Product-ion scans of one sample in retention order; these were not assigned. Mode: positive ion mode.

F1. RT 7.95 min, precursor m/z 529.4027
184.102   46%
194.124   50%
201.167   100%
205.185   42%
223.025   43%
233.078   49%
241.062   54%
271.153   43%
325.135   42%
355.258   54%
355.284   43%
381.184   42%
486.386   43%
527.335   73%

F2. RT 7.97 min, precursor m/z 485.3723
125.135   8%
147.083   8%
149.119   8%
155.108   9%
157.035   8%
218.149   9%
233.234   10%
253.200   7%
325.294   8%
443.299   11%
483.085   8%
483.310   14%
483.348   13%
485.379   100%

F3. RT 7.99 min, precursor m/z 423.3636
159.118   11%
175.143   15%
180.981   15%
189.162   15%
203.169   13%
225.158   10%
231.176   10%
237.041   13%
241.158   13%
243.212   18%
269.228   18%
294.114   13%
405.348   11%
423.361   100%

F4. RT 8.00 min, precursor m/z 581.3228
95.086   13%
112.115   14%
149.130   14%
193.016   12%
215.180   14%
257.244   12%
262.992   16%
269.017   16%
381.150   24%
407.207   25%
578.376   15%
579.383   24%
579.501   13%
581.326   100%

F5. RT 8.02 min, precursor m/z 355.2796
109.099   22%
183.124   27%
261.216   14%
277.042   13%
279.227   19%
331.294   17%
335.301   22%
337.219   17%
337.284   16%
353.082   13%
353.152   16%
353.274   20%
353.312   100%
355.278   95%

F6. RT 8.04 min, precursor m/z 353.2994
95.084   43%
127.114   35%
186.099   30%
221.179   31%
228.248   25%
267.205   38%
279.192   26%
279.231   100%
287.222   25%
295.283   23%
325.342   24%
331.311   46%
332.314   24%
351.213   34%

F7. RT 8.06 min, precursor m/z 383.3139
153.120   12%
155.171   10%
183.165   9%
215.122   11%
249.256   11%
325.297   9%
329.340   10%
337.247   13%
339.317   12%
353.323   9%
363.323   10%
367.329   19%
381.238   10%
383.314   100%

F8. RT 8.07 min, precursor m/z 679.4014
117.090   22%
227.132   8%
227.197   8%
233.180   10%
337.101   11%
338.112   10%
365.133   58%
366.129   19%
366.157   9%
471.308   10%
479.282   8%
491.323   9%
677.445   9%
679.407   100%

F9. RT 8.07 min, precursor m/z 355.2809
95.016   22%
121.103   40%
123.103   17%
158.997   28%
169.127   17%
175.133   16%
253.296   13%
261.262   18%
279.202   13%
285.304   16%
331.249   27%
331.315   68%
353.300   35%
355.278   100%

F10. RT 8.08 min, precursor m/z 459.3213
135.117   3%
177.158   2%
189.164   2%
223.079   3%
249.185   3%
282.202   3%
383.315   4%
411.354   5%
439.360   5%
440.363   3%
444.284   3%
457.304   5%
457.362   10%
459.318   100%

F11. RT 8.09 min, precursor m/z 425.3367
169.083   18%
175.144   16%
180.983   37%
181.967   16%
181.999   16%
213.148   15%
227.162   17%
237.047   17%
293.070   16%
295.224   17%
369.307   27%
409.343   23%
423.320   100%
425.334   74%

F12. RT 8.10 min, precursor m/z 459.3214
124.124   8%
135.119   7%
197.139   9%
289.218   8%
411.355   8%
421.351   9%
439.304   9%
439.359   19%
440.355   12%
441.359   9%
456.345   8%
457.269   7%
457.356   52%
459.320   100%

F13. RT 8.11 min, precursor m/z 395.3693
125.101   20%
127.086   18%
157.103   52%
159.115   21%
173.136   27%
178.166   19%
179.161   18%
186.132   22%
231.211   21%
287.268   23%
382.321   16%
393.308   38%
393.355   31%
395.364   100%

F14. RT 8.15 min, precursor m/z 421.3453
133.092   10%
159.120   13%
177.161   9%
180.991   19%
200.151   9%
205.150   9%
217.173   9%
231.208   10%
243.221   13%
283.257   11%
285.198   16%
401.348   16%
419.302   12%
421.343   100%

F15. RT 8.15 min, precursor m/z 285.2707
85.106   88%
89.035   71%
97.063   43%
103.069   30%
107.083   78%
111.078   84%
143.866   41%
167.186   94%
178.165   100%
181.152   72%

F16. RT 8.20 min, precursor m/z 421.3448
96.087   33%
107.084   31%
111.101   32%
111.120   32%
149.136   29%
171.116   40%
180.986   49%
219.162   23%
221.056   29%
228.133   27%
255.210   26%
324.283   35%
325.289   31%
421.351   100%

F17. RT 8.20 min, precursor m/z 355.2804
99.063   17%
141.136   28%
163.134   26%
179.176   20%
189.123   11%
214.177   13%
243.172   13%
254.160   9%
331.270   18%
331.311   14%
349.295   16%
353.245   21%
353.311   12%
355.277   100%

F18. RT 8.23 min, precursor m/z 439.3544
125.094   5%
136.082   4%
151.111   5%
161.093   6%
177.133   10%
192.126   4%
204.142   4%
267.154   4%
421.313   6%
423.370   6%
437.221   5%
437.276   7%
437.339   20%
439.351   100%

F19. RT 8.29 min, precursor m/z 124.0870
124.086   100%

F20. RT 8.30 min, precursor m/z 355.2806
99.078   23%
111.117   19%
135.122   11%
172.109   17%
201.084   23%
263.239   24%
281.213   23%
281.248   12%
331.319   8%
336.295   18%
337.900   5%
349.313   14%
353.287   27%
355.280   100%

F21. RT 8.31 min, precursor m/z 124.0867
123.069   11%
123.092   10%
124.034   12%
124.085   100%

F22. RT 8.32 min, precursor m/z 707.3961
115.072   17%
117.091   21%
175.138   14%
204.150   7%
233.172   14%
234.171   6%
291.223   6%
365.096   6%
365.125   11%
425.315   9%
577.257   5%
651.274   7%
705.474   7%
707.397   100%

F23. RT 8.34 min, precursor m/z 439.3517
111.076   11%
145.104   11%
183.143   11%
193.131   15%
205.159   12%
215.140   16%
233.133   11%
289.176   11%
301.218   14%
419.330   15%
421.336   19%
437.245   11%
437.337   46%
439.352   100%

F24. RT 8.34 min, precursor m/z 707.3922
99.083   27%
101.093   18%
115.077   45%
117.090   65%
175.129   29%
233.174   47%
289.201   19%
291.212   23%
337.114   22%
365.133   41%
367.265   22%
405.259   20%
407.314   26%
707.399   100%

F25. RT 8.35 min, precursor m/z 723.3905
117.083   7%
233.174   6%
265.074   5%
331.207   6%
397.231   7%
429.261   6%
447.299   9%
477.270   5%
611.265   8%
667.318   8%
668.300   7%
668.341   6%
721.382   7%
723.388   100%

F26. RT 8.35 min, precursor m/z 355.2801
142.089   59%
167.179   63%
235.243   42%
240.188   40%
246.233   72%
280.231   48%
312.326   100%
313.320   28%
319.331   75%
335.332   32%
350.888   50%
353.289   32%

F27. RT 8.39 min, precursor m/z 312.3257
88.074   6%
125.096   10%
141.126   6%
211.174   5%
221.150   6%
310.198   3%
312.326   100%

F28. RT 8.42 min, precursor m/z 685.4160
221.008   47%
225.038   45%
249.003   41%
251.020   25%
269.026   25%
296.976   28%
297.024   100%
315.038   63%
323.072   26%
427.162   49%
483.201   36%
557.290   33%
613.339   51%
614.369   24%

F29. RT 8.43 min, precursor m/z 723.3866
465.211   2%
481.131   4%
499.137   4%
521.257   2%
555.197   7%
593.263   3%
611.255   6%
612.271   2%
667.266   4%
667.336   7%
668.332   4%
721.359   3%
721.414   5%
723.395   100%

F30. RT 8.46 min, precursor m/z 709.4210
115.073   15%
305.030   11%
310.240   10%
365.139   61%
366.146   11%
367.205   11%
375.294   11%
505.287   12%
507.220   12%
695.580   12%
707.340   27%
707.395   85%
707.482   29%
709.412   100%

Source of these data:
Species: Homo sapiens
Mass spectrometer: maXis
This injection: extract: 80% methanol; treatment: decomposition of donor body outdoors; material: skin swab; clinical group: deceased; method: reverse phase C18, positive ESI, maXis II
Data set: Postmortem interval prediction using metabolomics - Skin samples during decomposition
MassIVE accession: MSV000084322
